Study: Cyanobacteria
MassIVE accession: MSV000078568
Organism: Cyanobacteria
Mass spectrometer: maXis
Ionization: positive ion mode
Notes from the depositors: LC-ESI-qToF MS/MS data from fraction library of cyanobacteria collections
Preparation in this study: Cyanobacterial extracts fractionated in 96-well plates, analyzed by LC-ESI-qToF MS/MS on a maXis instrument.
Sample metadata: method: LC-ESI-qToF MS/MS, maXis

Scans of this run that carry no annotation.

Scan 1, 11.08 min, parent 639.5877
{121.0632, 4019}
{122.0940, 5889}
{141.0593, 4019}
{158.9579, 6076}
{197.9752, 3925}
{226.9489, 9628}
{242.9267, 4113}
{250.1274, 4953}
{255.2353, 5046}
{265.9659, 4767}
{283.2632, 9159}
{287.1451, 4953}
{300.9589, 4300}
{302.9816, 4486}
{309.2756, 4113}
{328.2322, 3831}
{362.9220, 7662}
{363.2567, 3831}
{364.0686, 3831}
{391.2051, 4019}
{430.9393, 5889}
{438.1728, 3831}
{453.3032, 3740}
{460.9434, 4019}
{469.9405, 4953}
{517.1349, 3740}
{567.2361, 3831}
{569.3120, 9999}
{569.3658, 3925}
{570.3229, 5513}
{602.3029, 4953}
{615.2878, 4207}
{631.4474, 4300}
{637.3758, 3740}
{637.4070, 6358}
{637.7327, 3925}

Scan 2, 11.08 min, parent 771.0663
{83.0352, 1667}
{158.9635, 5036}
{191.0685, 1449}
{197.9752, 1522}
{216.1076, 1486}
{226.9504, 9999}
{235.1900, 1449}
{256.9642, 1522}
{265.9659, 1957}
{287.9718, 1522}
{298.8674, 1776}
{310.9399, 1667}
{320.9055, 1702}
{337.1094, 2211}
{355.2842, 1558}
{359.8781, 2174}
{362.9308, 7973}
{397.3983, 1776}
{430.9134, 5617}
{431.9188, 1884}
{469.3368, 1522}
{494.5644, 2827}
{496.9345, 1630}
{498.9002, 4963}
{563.1917, 1884}
{565.8485, 1595}
{566.8881, 5508}
{567.8824, 2681}
{578.8433, 1486}
{634.8847, 3189}
{702.8728, 2536}
{707.5540, 1993}
{767.7015, 1776}
{768.4907, 1558}
{768.5456, 1957}
{769.4771, 1522}

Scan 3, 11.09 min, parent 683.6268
{98.0590, 5000}
{150.1309, 4700}
{158.9624, 7702}
{198.1292, 4400}
{209.0354, 4602}
{209.1534, 4501}
{215.1026, 4602}
{222.0890, 4801}
{243.9418, 6403}
{263.1277, 5400}
{268.9399, 4501}
{269.2108, 5400}
{291.1785, 4100}
{305.1643, 4501}
{315.1750, 4201}
{344.1407, 4602}
{346.9034, 4501}
{375.1461, 4201}
{389.3206, 5100}
{400.8407, 4100}
{424.4544, 4801}
{456.8554, 4299}
{459.3258, 5999}
{480.1618, 4901}
{495.5605, 4299}
{514.8434, 4201}
{551.3182, 4100}
{613.3471, 5702}
{614.3751, 5999}
{616.7545, 4201}
{623.5178, 4700}
{645.3829, 5000}
{654.4268, 4700}
{667.5322, 4201}
{681.4046, 9999}
{683.6362, 8201}

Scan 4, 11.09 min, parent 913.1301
{158.9616, 693}
{226.9505, 3640}
{242.9249, 780}
{265.9614, 1178}
{288.8401, 762}
{302.7046, 728}
{315.2209, 815}
{369.1966, 693}
{375.9558, 710}
{400.3707, 832}
{405.9839, 659}
{430.2168, 710}
{438.5060, 884}
{442.2095, 918}
{442.8667, 693}
{455.2948, 659}
{466.8272, 693}
{469.9319, 710}
{480.5505, 4126}
{481.5461, 2529}
{482.5274, 936}
{482.5544, 745}
{483.5598, 745}
{494.3078, 659}
{494.5665, 9999}
{495.2637, 745}
{495.5675, 5009}
{496.5682, 1421}
{522.5830, 832}
{570.2778, 693}
{571.8611, 710}
{607.1075, 745}
{644.9252, 728}
{712.8989, 936}
{890.3417, 936}
{909.6363, 693}

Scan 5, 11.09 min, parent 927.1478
{132.9831, 293}
{218.9276, 312}
{226.9502, 1391}
{265.9628, 462}
{294.9419, 249}
{300.3759, 299}
{310.9189, 249}
{311.9301, 249}
{316.2178, 256}
{332.9060, 262}
{345.2008, 249}
{352.8843, 268}
{394.2750, 318}
{401.9449, 399}
{431.9063, 337}
{435.0464, 281}
{440.1408, 249}
{441.3035, 437}
{442.3267, 287}
{449.0685, 249}
{456.3032, 268}
{456.8304, 368}
{494.5113, 256}
{494.5656, 9999}
{495.3523, 274}
{495.5668, 2015}
{496.5663, 680}
{504.2217, 262}
{508.5802, 711}
{509.6602, 268}
{540.8984, 281}
{547.8292, 249}
{566.8770, 256}
{624.8947, 268}
{625.9247, 268}
{797.6315, 374}

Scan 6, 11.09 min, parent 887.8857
{129.9875, 700}
{221.1264, 668}
{226.9532, 2688}
{226.9950, 798}
{315.1714, 749}
{330.1780, 716}
{363.9358, 651}
{378.9749, 651}
{387.8380, 651}
{410.4259, 651}
{430.9056, 1172}
{438.5058, 749}
{439.5073, 1026}
{441.2962, 1091}
{446.8576, 831}
{454.4969, 2003}
{455.3131, 9999}
{455.3802, 1124}
{456.3149, 5180}
{459.2747, 863}
{471.3693, 700}
{495.5693, 863}
{496.5886, 798}
{523.5981, 847}
{524.8190, 700}
{525.9911, 765}
{544.4952, 782}
{566.9052, 879}
{632.4177, 684}
{702.8673, 700}
{714.8978, 668}
{816.5048, 668}
{841.5622, 798}
{884.5034, 700}
{885.7161, 1546}
{885.7820, 1205}

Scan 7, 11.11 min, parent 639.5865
{90.9786, 6048}
{111.0387, 5918}
{226.9532, 5787}
{227.9601, 4735}
{265.9532, 7367}
{266.9731, 6048}
{274.2523, 6185}
{283.1474, 4866}
{283.2646, 8549}
{284.2645, 5130}
{296.3313, 4604}
{311.2923, 7629}
{328.1895, 5130}
{349.1794, 5000}
{352.7877, 6969}
{362.9426, 5000}
{366.9907, 4866}
{371.1725, 5130}
{433.9895, 5525}
{434.9433, 5525}
{455.3014, 5000}
{469.1910, 5130}
{469.9197, 6185}
{502.9634, 6446}
{505.9665, 5525}
{521.6112, 4604}
{546.6013, 4735}
{550.8613, 4735}
{553.8120, 4866}
{569.3150, 6315}
{570.3224, 4604}
{621.6173, 5000}
{636.4531, 5656}
{636.5082, 7498}
{637.3647, 9999}
{637.4504, 8680}

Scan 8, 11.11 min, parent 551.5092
{122.1077, 3791}
{169.0835, 3791}
{184.8928, 3706}
{199.0998, 4914}
{208.9610, 4136}
{215.0879, 4481}
{243.1163, 3791}
{254.2861, 4569}
{258.1301, 4051}
{265.9598, 3706}
{282.2742, 3361}
{294.2866, 3535}
{294.3105, 3706}
{303.1483, 4136}
{340.3538, 9999}
{377.2422, 3880}
{381.2603, 4826}
{401.1401, 3361}
{405.9324, 5000}
{410.2654, 5085}
{417.2345, 3791}
{425.2093, 3361}
{441.2938, 3621}
{481.2668, 8706}
{485.2772, 3706}
{492.5480, 6464}
{494.6006, 3791}
{518.4532, 3706}
{536.5305, 3535}
{540.3487, 3535}
{543.8787, 3965}
{548.6080, 3535}
{549.3354, 4826}
{549.3959, 5430}
{549.4880, 4310}

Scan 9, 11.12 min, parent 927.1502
{144.0982, 304}
{158.9597, 441}
{165.0076, 262}
{226.9499, 1496}
{244.9283, 280}
{265.9645, 334}
{268.0797, 262}
{301.9405, 292}
{320.0048, 310}
{352.8101, 298}
{362.9227, 584}
{373.1762, 304}
{430.9134, 292}
{438.4995, 376}
{444.8669, 304}
{455.3109, 262}
{493.5303, 268}
{494.5670, 9999}
{495.5688, 3344}
{496.5711, 543}
{508.5813, 572}
{509.5874, 399}
{510.7887, 262}
{554.9316, 286}
{566.9006, 268}
{593.8082, 268}
{645.9198, 340}
{656.4093, 352}
{693.4893, 298}
{705.4767, 274}
{841.3154, 304}
{846.8091, 346}
{854.7526, 262}
{859.5204, 364}
{888.9900, 274}
{925.6351, 298}

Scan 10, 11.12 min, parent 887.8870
{149.0215, 663}
{158.9630, 705}
{226.9505, 2807}
{228.9525, 536}
{265.9630, 1523}
{294.9458, 578}
{336.9210, 931}
{337.1859, 762}
{343.0864, 677}
{374.8346, 536}
{406.8629, 522}
{430.9140, 846}
{442.3023, 550}
{454.2958, 522}
{454.4979, 3032}
{455.3136, 9999}
{455.4988, 1693}
{456.3189, 2483}
{456.5122, 592}
{457.3144, 1452}
{458.3187, 1171}
{466.5535, 522}
{470.9381, 621}
{494.5667, 861}
{496.3367, 621}
{498.9199, 578}
{501.3004, 592}
{522.5932, 818}
{543.4102, 691}
{553.2970, 550}
{583.8863, 1072}
{589.4139, 592}
{594.9093, 550}
{651.8599, 564}
{652.2460, 691}
{821.5797, 564}

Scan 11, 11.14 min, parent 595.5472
{95.8864, 3109}
{109.1017, 4622}
{158.9835, 3780}
{174.0825, 3950}
{184.8904, 7226}
{185.8932, 3950}
{186.0691, 3446}
{210.1104, 3024}
{226.9523, 9999}
{243.1136, 3024}
{253.0538, 3024}
{256.9650, 4118}
{270.1494, 3528}
{282.3081, 3360}
{283.3152, 3865}
{294.9462, 3613}
{296.3318, 3024}
{319.2270, 3024}
{362.9209, 6471}
{374.8775, 3109}
{388.8423, 5462}
{415.7814, 3780}
{430.9008, 3109}
{456.3199, 3950}
{462.9290, 3193}
{464.5257, 3109}
{471.4312, 3446}
{516.5214, 3950}
{525.2830, 8399}
{553.4476, 3278}
{575.5468, 3278}
{578.7158, 3865}
{584.8732, 3865}
{592.3942, 4622}
{592.6345, 3193}
{593.6896, 4537}

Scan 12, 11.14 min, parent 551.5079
{71.0735, 3173}
{122.0974, 4047}
{127.0354, 3334}
{129.9879, 2856}
{140.9606, 2935}
{142.0730, 4762}
{186.0881, 2777}
{226.2573, 3888}
{268.3016, 2856}
{269.3031, 4047}
{279.0547, 3492}
{282.2747, 2856}
{287.1426, 3014}
{338.3821, 3255}
{340.3541, 3809}
{351.1532, 3651}
{375.9493, 4443}
{401.9301, 2935}
{465.2394, 4047}
{466.2313, 2935}
{468.5240, 3334}
{481.2655, 9999}
{483.2551, 2856}
{486.9801, 3651}
{488.2850, 3094}
{492.5485, 5950}
{493.5477, 3571}
{503.2319, 4524}
{506.5572, 3334}
{513.2617, 3014}
{548.3572, 4047}
{548.7859, 3334}
{549.3463, 5712}
{549.4733, 5237}
{549.5921, 3413}
{551.5068, 3413}
